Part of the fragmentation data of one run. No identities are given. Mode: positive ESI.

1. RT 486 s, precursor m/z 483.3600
[481.3511:999];
[411.3298:587];
[339.3219:568];
[273.1805:458];
[297.1806:449];
[298.8849:440];
[147.1154:431];
[381.3125:422];
[181.1115:394];
[481.2378:394];
[137.1322:385];
[278.1838:385];
[346.8759:376];
[425.3278:376];
[441.3120:376];
[230.1580:367];
[323.0776:367];
[203.1001:358];
[309.2339:358];
[462.8987:358];
[123.0820:339];
[324.3058:339]

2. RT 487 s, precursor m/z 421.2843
[419.3042:999];
[280.0127:815];
[185.1084:802];
[139.8421:763];
[277.2816:723];
[145.1017:618];
[360.1830:591];
[380.2484:591];
[199.9216:579];
[363.2643:552];
[218.1413:513];
[231.2100:513];
[402.7567:513];
[293.2070:487];
[339.7217:473];
[351.0737:473];
[146.9971:460];
[264.8919:460];
[315.3045:460];
[419.2668:447];
[221.0760:434];
[229.0241:421]

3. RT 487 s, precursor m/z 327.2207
[325.1631:999];
[325.2032:986];
[234.7340:719];
[208.2293:670];
[157.1324:646];
[182.9995:646];
[207.7901:633];
[150.1412:573];
[325.2851:536];
[267.2717:487];
[284.2887:487];
[318.2696:463];
[320.2754:451];
[247.2278:439];
[248.2460:402];
[270.2606:317];
[324.1589:305];
[240.2735:292];
[281.1362:256];
[220.8127:231];
[227.0584:110];
[258.9906:110]

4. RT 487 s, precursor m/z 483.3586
[481.3606:999];
[339.0984:729];
[217.1165:702];
[171.0969:688];
[400.2441:675];
[179.0762:661];
[481.2962:661];
[251.1835:648];
[227.1247:607];
[465.3428:580];
[191.0753:567];
[397.1879:513];
[239.2336:500];
[339.2193:500];
[400.1685:500];
[440.3516:459];
[469.3745:459];
[315.1985:446];
[211.0911:432];
[263.1294:432];
[389.2824:432];
[311.2462:419]

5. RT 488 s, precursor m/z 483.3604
[483.3671:999];
[481.3478:185];
[421.3444:142];
[227.0973:122];
[371.2551:116];
[415.2830:111];
[345.2023:108];
[309.3773:105];
[460.4438:102];
[463.4083:102];
[152.1870:97];
[227.1213:97];
[296.1247:97];
[444.3450:97];
[465.7249:97];
[225.1161:94];
[313.2649:94];
[337.2097:94];
[446.3191:94];
[467.2295:88];
[441.1704:85];
[409.2414:79]

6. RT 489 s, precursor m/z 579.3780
[579.3823:999];
[577.3714:360];
[577.4915:226];
[509.9243:221];
[181.1651:213];
[353.2997:213];
[125.0996:204];
[277.1722:200];
[576.3958:200];
[157.1049:187];
[161.0940:187];
[559.4270:169];
[527.3246:161];
[433.1721:156];
[514.2708:152];
[577.8511:152];
[576.3068:143];
[576.4645:143];
[365.1445:139];
[159.0819:135];
[307.2490:117];
[537.3401:113]

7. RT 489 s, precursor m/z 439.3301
[327.2263:999];
[266.9171:635];
[437.3113:581];
[328.2280:554];
[358.3532:554];
[378.1902:554];
[419.2959:554];
[435.2375:527];
[394.0959:500];
[108.0896:486];
[330.1854:486];
[424.3607:486];
[436.8542:446];
[437.3470:432];
[401.2640:405];
[437.2453:405];
[329.8491:338];
[396.2483:324];
[425.3741:284];
[437.7914:257];
[320.9702:203]

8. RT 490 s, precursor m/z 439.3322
[437.3214:999];
[118.1162:616];
[360.1301:563];
[423.3323:552];
[327.2300:521];
[136.1248:478];
[375.1771:457];
[189.1624:446];
[167.1033:425];
[355.3379:414];
[167.0698:393];
[315.8843:383];
[280.3158:351];
[411.3943:351];
[387.2469:340];
[328.2317:329];
[425.3577:308];
[422.8246:276];
[436.2554:181];
[199.1315:170];
[394.2224:138];
[159.9114:64]

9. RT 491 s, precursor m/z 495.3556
[493.3896:999];
[493.3412:538];
[476.4907:461];
[381.2991:413];
[455.3002:413];
[237.1463:403];
[349.2266:403];
[457.2978:384];
[158.9666:355];
[380.0080:355];
[453.3735:355];
[434.4659:346];
[226.9537:336];
[433.3672:327];
[245.0328:317];
[373.2446:317];
[328.1851:298];
[493.2451:298];
[430.0258:288];
[464.7251:279];
[481.3386:279];
[492.3385:250]

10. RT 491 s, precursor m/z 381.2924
[381.2971:999];
[379.3293:253];
[147.1155:240];
[379.1898:222];
[339.2086:209];
[166.8026:204];
[341.2351:178];
[365.6546:169];
[332.9074:160];
[261.2893:146];
[370.3586:142];
[367.1443:133];
[250.2792:111];
[378.9457:58]

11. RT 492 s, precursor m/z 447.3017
[445.3290:999];
[177.1328:926];
[310.8849:911];
[445.3609:838];
[411.3523:794];
[409.3435:779];
[428.3682:779];
[151.0793:749];
[152.1503:735];
[193.1361:735];
[381.3517:720];
[231.1799:646];
[269.2638:646];
[377.2235:646];
[391.3431:646];
[399.3530:646];
[285.1956:632];
[396.2526:632];
[403.2724:632];
[311.2289:617];
[243.1856:602];
[405.2292:602]

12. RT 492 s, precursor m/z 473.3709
[455.3672:999];
[456.3757:612];
[313.2719:539];
[314.2699:429];
[324.2811:319];
[239.2343:314];
[384.3271:309];
[127.0777:288];
[217.1441:256];
[125.0979:235];
[403.3165:235];
[200.9503:225];
[269.9534:214];
[471.3446:214];
[221.2272:199];
[342.3060:199];
[434.3416:194];
[109.1040:188];
[339.2197:183];
[426.3399:183];
[455.4399:183];
[367.2512:178]

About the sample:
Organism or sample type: Homo sapiens
Instrument: maXis
Preparation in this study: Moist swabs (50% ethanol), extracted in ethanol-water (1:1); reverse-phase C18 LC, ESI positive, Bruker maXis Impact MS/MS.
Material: skin swab
Project: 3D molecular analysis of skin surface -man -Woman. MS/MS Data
